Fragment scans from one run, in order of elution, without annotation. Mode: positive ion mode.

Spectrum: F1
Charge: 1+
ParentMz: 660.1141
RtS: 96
mz_values: [454.0634,453.0610,408.4635,282.0283,264.0186,256.0486,238.0405,88.0849,72.8806]
intensity_values: [119,834,66,999,905,73,103,62,52]

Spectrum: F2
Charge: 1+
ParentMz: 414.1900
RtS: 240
mz_values: [386.2102,289.1790,276.1270,271.1678,264.1270,191.1068,163.0760,151.0755,126.0220,86.0965]
intensity_values: [42,67,52,140,156,309,42,999,550,154]

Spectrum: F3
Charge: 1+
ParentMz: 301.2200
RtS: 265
mz_values: [283.2065,241.1940,199.1116,185.0963,171.1166,167.9928,157.1014,131.0853,128.0708,83.0493]
intensity_values: [627,699,624,740,770,529,999,969,595,602]

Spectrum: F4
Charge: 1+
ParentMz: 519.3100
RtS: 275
mz_values: [519.3133,448.2982,447.2937,293.9715,289.1858,240.7815,148.0037,129.1019,86.0966,72.0811]
intensity_values: [999,55,869,13,15,13,29,27,16,13]

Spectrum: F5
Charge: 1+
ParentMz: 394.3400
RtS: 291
mz_values: [394.3434,365.2505,278.2476,100.0758,96.9467,95.0851,72.0809,72.0447,59.0217]
intensity_values: [833,31,109,999,21,21,47,37,20]

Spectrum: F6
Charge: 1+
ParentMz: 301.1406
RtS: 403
mz_values: [301.1410,245.0812,244.9507,240.0995,214.9410,188.9244,184.0736,179.1232,170.9145,104.1073]
intensity_values: [999,69,529,83,123,161,315,71,96,117]

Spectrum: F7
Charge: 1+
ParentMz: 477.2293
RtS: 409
mz_values: [477.2290,459.2212,324.3279,313.0988,246.9891,228.9789,210.9681,190.9634,172.9526,154.9420]
intensity_values: [999,67,54,42,50,492,406,250,997,461]

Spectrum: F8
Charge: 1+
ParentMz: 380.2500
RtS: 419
mz_values: [361.2753,357.2327,339.2214,339.1858,321.2098,203.0220,189.0056,169.0257,123.0440,113.0001]
intensity_values: [44,488,999,60,435,51,140,169,233,120]

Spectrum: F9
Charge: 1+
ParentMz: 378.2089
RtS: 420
mz_values: [355.1924,337.1827,335.1669,333.1509,308.0936,302.3365,144.0827,123.0440,56.9543]
intensity_values: [579,999,497,100,59,51,49,110,46]

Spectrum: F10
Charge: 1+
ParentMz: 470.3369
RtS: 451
mz_values: [470.3374,321.2763,183.1492,173.0194,166.1728,155.0107,98.9847,82.0446,81.0701]
intensity_values: [999,425,34,38,49,413,149,39,34]

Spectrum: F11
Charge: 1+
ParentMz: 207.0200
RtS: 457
mz_values: [184.0017,165.9912,156.9908,138.9803,133.9748,116.9723,115.9642,113.9634,102.9564,84.9457]
intensity_values: [109,65,54,19,409,57,999,13,15,13]

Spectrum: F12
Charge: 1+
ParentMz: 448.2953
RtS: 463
mz_values: [448.2962,364.2389,350.6845,300.2375,299.2342,296.1755,175.1092,155.0099,134.9823,86.8657]
intensity_values: [999,25,26,29,379,39,30,24,34,27]

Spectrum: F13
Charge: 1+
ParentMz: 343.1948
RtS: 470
mz_values: [343.1946,297.8923,238.7684,211.0646,134.0910,56.9653]
intensity_values: [999,15,10,16,10,70]

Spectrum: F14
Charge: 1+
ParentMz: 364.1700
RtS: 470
mz_values: [231.0327,225.0222,205.0163,191.0012,187.0062,176.9857,171.0111,159.0113,156.9961,132.9959]
intensity_values: [769,464,459,999,607,622,478,463,464,464]

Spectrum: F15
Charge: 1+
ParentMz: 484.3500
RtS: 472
mz_values: [484.3523,443.1244,438.2086,437.2051,349.2119,321.2770,170.9794,124.9376,117.0908,62.9822]
intensity_values: [999,33,102,136,118,420,166,126,27,119]

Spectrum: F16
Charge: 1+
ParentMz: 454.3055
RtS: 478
mz_values: [454.3057,419.7712,336.1299,319.2617,273.2243,271.0030,165.0909,158.0343,157.0770,151.8878]
intensity_values: [999,23,22,187,25,24,41,132,21,19]

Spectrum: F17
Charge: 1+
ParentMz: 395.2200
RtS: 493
mz_values: [349.1891,331.1779,313.1680,189.0059,187.0264,177.0060,174.9903,173.0111,145.0162,116.9722]
intensity_values: [589,999,370,864,252,519,741,578,250,377]

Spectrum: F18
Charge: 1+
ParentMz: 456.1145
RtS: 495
mz_values: [423.2225,246.0157,174.8646,173.0212,156.9643,133.9743,115.9643,108.8563,91.9254,62.9821]
intensity_values: [116,55,55,999,74,99,303,55,63,95]

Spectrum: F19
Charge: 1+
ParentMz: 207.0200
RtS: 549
mz_values: [184.0018,165.9912,156.9909,142.9751,138.9802,133.9748,116.9724,115.9642,113.9638,102.9564]
intensity_values: [106,69,60,14,16,397,54,999,32,13]

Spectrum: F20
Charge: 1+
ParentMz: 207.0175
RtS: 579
mz_values: [207.0175,184.0018,165.9911,165.1139,156.9908,138.9802,133.9748,116.9725,115.9642,74.9379]
intensity_values: [14,136,76,22,79,23,423,49,999,13]

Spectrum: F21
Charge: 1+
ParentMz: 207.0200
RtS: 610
mz_values: [184.0021,166.0980,165.9915,165.1141,156.9909,138.9805,133.9749,124.0879,116.9720,115.9643]
intensity_values: [113,18,54,56,71,18,393,15,59,999]

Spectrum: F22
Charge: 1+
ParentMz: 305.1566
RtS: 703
mz_values: [305.1570,198.9101,153.1079,133.8879,90.9766,80.0496,64.9777]
intensity_values: [999,18,22,19,96,38,36]

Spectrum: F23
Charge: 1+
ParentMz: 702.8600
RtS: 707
mz_values: [583.7375,466.8078,362.9261,294.9388,226.9518,193.2482,158.9643,120.8929,90.9767,59.0497]
intensity_values: [19,16,120,18,999,15,498,14,461,22]

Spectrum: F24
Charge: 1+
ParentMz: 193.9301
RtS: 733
mz_values: [193.9302,188.9247,170.9736,170.9144,148.9769,142.9777,135.0441,129.9788,111.9685,58.0657]
intensity_values: [366,585,210,186,82,83,999,148,275,252]

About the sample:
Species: Mus musculus
Instrument: Q Exactive
Method: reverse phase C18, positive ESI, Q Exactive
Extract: methanol-water (1:1)
Title: ABX 3D Mouse Plates 1-16
